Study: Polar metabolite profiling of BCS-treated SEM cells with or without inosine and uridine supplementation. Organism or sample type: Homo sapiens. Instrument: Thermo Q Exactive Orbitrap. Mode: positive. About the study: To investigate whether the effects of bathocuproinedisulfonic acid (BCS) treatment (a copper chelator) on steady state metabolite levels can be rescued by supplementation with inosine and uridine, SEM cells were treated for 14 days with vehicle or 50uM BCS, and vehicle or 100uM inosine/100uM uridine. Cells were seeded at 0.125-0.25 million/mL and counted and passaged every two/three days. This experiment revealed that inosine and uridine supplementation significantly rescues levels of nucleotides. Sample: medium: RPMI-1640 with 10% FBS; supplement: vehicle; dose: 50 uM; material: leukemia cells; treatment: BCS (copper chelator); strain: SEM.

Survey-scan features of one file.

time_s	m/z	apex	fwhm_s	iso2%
357	766.532	4.6e4	9	-
358	121.081	5.2e5	37	-
358	157.170	4.3e5	15	-
358	116.078	3.1e5	7	-
358	307.113	1.0e5	23	-
358	328.160	8.1e4	10	-
358	533.388	7.2e4	17	-
358	120.044	6.9e4	15	-
360	116.104	8.2e5	7	-
360	450.933	5.7e5	20	15
360	501.002	1.2e5	21	-
360	122.120	9.0e4	14	-
360	853.889	6.8e4	7	-
360	336.310	6.3e4	8	-
360	476.306	6.2e4	7	-
360	484.254	6.2e4	10	-
361	230.186	8.3e5	10	-
361	544.015	2.6e5	10	-
361	459.974	2.4e5	38	-
361	512.043	1.6e5	21	-
361	116.084	1.6e5	21	-
361	206.077	1.2e5	18	-
361	181.028	1.0e5	13	-
361	845.438	9.6e4	14	-
361	147.092	8.0e4	8	-
361	144.102	7.0e4	16	-
361	117.102	6.5e4	8	-
361	240.152	5.9e4	6	-
362	90.547	2.5e5	43	-
362	440.942	2.1e5	28	-
362	466.907	1.4e5	22	-
363	836.913	7.7e5	21	25
363	165.051	7.2e5	21	-
363	852.887	1.9e5	18	-
363	302.243	1.1e5	32	-
363	167.048	1.0e5	15	-
364	147.080	7.8e4	13	-
365	116.038	7.0e5	13	-
365	367.005	4.9e5	9	-
365	116.059	1.8e5	20	-
365	630.048	1.2e5	20	-
365	311.037	1.2e5	9	-
365	219.123	1.1e5	9	-
365	262.128	9.3e4	9	-
367	273.071	3.4e5	14	-
367	289.089	3.1e5	14	-
367	176.092	2.4e5	16	-
367	191.102	2.3e5	8	-
367	342.103	2.1e5	15	-
367	347.058	2.0e5	40	-
367	143.154	2.0e5	15	-
367	258.108	1.7e5	12	-
367	348.994	1.6e5	5	-
367	246.061	1.5e5	15	-
367	258.072	1.3e5	10	-
367	200.055	1.0e5	15	-
367	266.087	1.0e5	5	-
368	261.144	5.1e5	14	-
368	284.133	4.6e5	14	-
368	182.048	2.8e5	15	-
368	277.055	1.5e5	18	-
368	176.038	1.4e5	13	-
368	305.097	1.4e5	9	-
368	304.150	1.4e5	14	-
368	404.118	1.2e5	8	-
368	152.071	8.0e4	24	-
369	303.082	7.7e5	14	15
369	155.010	5.6e5	14	-
369	116.038	5.0e5	3	-
369	786.163	2.2e5	13	-
369	270.073	2.1e5	10	-
369	267.107	1.6e5	13	-
369	170.081	1.5e5	17	-
369	101.107	1.4e5	9	-
369	830.906	1.4e5	25	-
369	186.095	1.2e5	10	-
370	282.083	8.1e5	14	-
370	116.104	5.4e5	18	-
370	90.091	4.6e5	15	-
370	167.081	4.4e5	17	-
370	188.092	2.5e5	27	-
370	113.107	1.5e5	18	-
370	306.081	1.4e5	12	-
370	114.055	1.2e5	16	-
370	258.061	1.1e5	13	-
370	433.331	8.9e4	50	-
371	158.045	2.6e5	14	-
371	245.076	2.4e5	13	-
371	184.060	2.1e5	38	-
371	188.055	1.8e5	12	-
371	575.129	1.7e5	12	-
371	352.104	1.5e5	9	-
371	274.080	1.4e5	9	-
371	160.097	1.4e5	33	-
371	178.107	1.3e5	9	-
371	229.082	1.2e5	10	-
371	304.066	1.1e5	9	-
371	401.070	1.1e5	8	-
372	259.044	2.9e5	7	-
372	387.103	2.7e5	18	-
